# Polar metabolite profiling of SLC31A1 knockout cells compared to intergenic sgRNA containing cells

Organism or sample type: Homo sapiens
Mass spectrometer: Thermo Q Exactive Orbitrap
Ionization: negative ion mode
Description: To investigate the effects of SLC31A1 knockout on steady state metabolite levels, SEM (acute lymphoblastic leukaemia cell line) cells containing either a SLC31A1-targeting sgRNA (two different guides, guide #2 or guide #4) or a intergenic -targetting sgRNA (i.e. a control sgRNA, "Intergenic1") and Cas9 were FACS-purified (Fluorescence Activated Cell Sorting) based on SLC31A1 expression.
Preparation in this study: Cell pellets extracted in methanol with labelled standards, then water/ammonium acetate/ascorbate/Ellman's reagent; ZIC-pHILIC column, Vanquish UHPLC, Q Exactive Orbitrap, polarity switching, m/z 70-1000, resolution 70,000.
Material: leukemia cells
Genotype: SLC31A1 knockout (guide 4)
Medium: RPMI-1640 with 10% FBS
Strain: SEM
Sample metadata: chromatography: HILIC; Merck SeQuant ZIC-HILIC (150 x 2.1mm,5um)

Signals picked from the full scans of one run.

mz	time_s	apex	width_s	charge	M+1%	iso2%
310.977	306	2.7e6	17	-	-	-
87.885	307	3.3e7	13	-	-	-
139.989	307	3.0e7	10	1	7	7
260.987	307	2.4e7	71	-	-	-
106.996	307	6.7e6	32	-	-	-
198.990	308	1.3e7	73	-	-	-
246.985	308	4.2e6	5	-	-	-
235.977	308	4.0e6	68	-	-	-
124.987	308	3.2e6	53	-	-	-
394.938	309	2.1e7	80	-	-	-
123.999	309	1.3e7	72	-	-	-
277.990	309	6.4e6	21	-	-	-
258.007	309	2.7e6	5	-	-	-
152.989	310	1.6e8	87	1	6	3
151.981	310	1.1e7	75	-	-	-
306.967	310	7.6e6	67	-	-	-
198.002	310	4.8e6	17	-	-	-
352.981	310	3.1e6	61	-	-	-
307.989	312	1.1e8	73	-	-	-
274.980	312	1.0e7	71	-	-	-
199.982	312	7.4e6	71	-	-	-
258.099	312	2.9e6	5	-	-	-
153.997	313	4.8e8	76	-	-	-
260.992	313	5.3e7	75	1	15	-
397.964	313	4.7e7	76	-	-	-
394.944	313	2.3e7	45	-	-	-
98.743	313	6.8e6	80	-	-	-
215.995	313	6.8e6	72	-	-	-
134.007	313	3.9e6	70	-	-	-
201.996	313	2.7e6	34	-	-	-
276.988	314	5.8e7	70	-	-	-
87.885	314	3.5e7	10	-	-	-
217.987	314	1.7e7	73	-	-	-
87.884	314	1.1e7	15	-	-	-
795.941	314	5.3e6	22	-	-	-
88.107	314	4.3e6	48	-	-	-
307.000	314	4.2e6	68	-	-	-
257.866	314	2.9e6	9	-	-	-
307.128	314	2.6e6	54	-	-	-
138.986	315	4.3e8	76	1	6	5
232.974	315	3.8e7	73	-	-	-
138.020	315	3.5e7	75	-	-	-
242.982	315	2.1e7	73	-	-	-
87.997	315	1.1e7	57	-	-	-
228.979	315	9.0e6	36	-	-	-
790.942	316	7.3e8	57	1	35	23
155.993	316	2.2e7	75	-	-	-
308.990	316	1.1e7	62	-	-	-
258.000	316	8.9e6	71	-	-	-
395.000	316	8.8e6	73	-	-	-
321.985	317	6.2e6	64	-	-	-
277.996	317	5.2e6	10	-	-	-
177.979	317	4.9e6	22	-	-	-
205.974	317	3.3e6	44	-	-	-
258.093	318	8.6e6	37	-	-	-
185.969	318	5.8e6	76	-	-	-
214.987	318	5.7e6	60	-	-	-
214.995	318	3.7e6	36	-	-	-
207.982	318	3.6e6	68	-	-	-
233.977	318	3.4e6	9	-	-	-
108.003	318	3.2e6	24	-	-	-
228.008	318	2.9e6	60	-	-	-
394.965	320	3.2e9	80	1	17	8
306.985	320	8.2e8	75	-	-	-
308.981	320	7.7e7	73	1	14	-
394.754	320	7.5e6	37	-	-	-
106.996	320	6.5e6	14	-	-	-
262.988	320	5.7e6	30	-	-	-
88.108	320	2.9e6	46	-	-	-
122.991	321	5.1e7	85	-	-	-
139.989	321	2.9e7	8	-	-	-
278.983	321	6.4e6	60	-	-	-
201.021	321	3.9e6	34	-	-	-
212.018	321	3.4e6	18	-	-	-
275.979	322	6.2e7	75	-	-	-
205.987	322	3.2e7	73	-	-	-
172.023	322	1.3e7	69	-	-	-
398.956	322	6.2e6	62	-	-	-
256.973	322	5.5e6	55	-	-	-
226.009	322	5.1e6	59	-	-	-
243.990	322	3.4e6	34	-	-	-
258.008	322	2.6e6	9	-	-	-
257.959	323	4.2e6	5	-	-	-
184.023	323	3.1e6	64	-	-	-
269.030	325	3.1e6	8	-	-	-
198.015	326	4.6e6	11	-	-	-
228.013	328	5.2e7	11	1	12	4
758.971	328	3.1e7	11	1	37	17
305.052	328	1.7e7	9	-	-	-
272.002	328	1.4e7	10	1	15	-
126.986	328	3.8e6	15	-	-	-
275.013	329	8.1e7	13	1	14	5
362.993	329	6.1e7	13	1	14	-
269.039	329	2.0e7	11	1	18	5
245.015	329	7.7e6	10	-	-	-
147.030	329	6.1e6	11	-	-	-
726.996	329	3.4e6	7	-	-	-
217.020	330	4.5e6	9	-	-	-
181.992	335	4.5e6	52	-	-	-
426.937	335	4.2e6	59	-	-	-
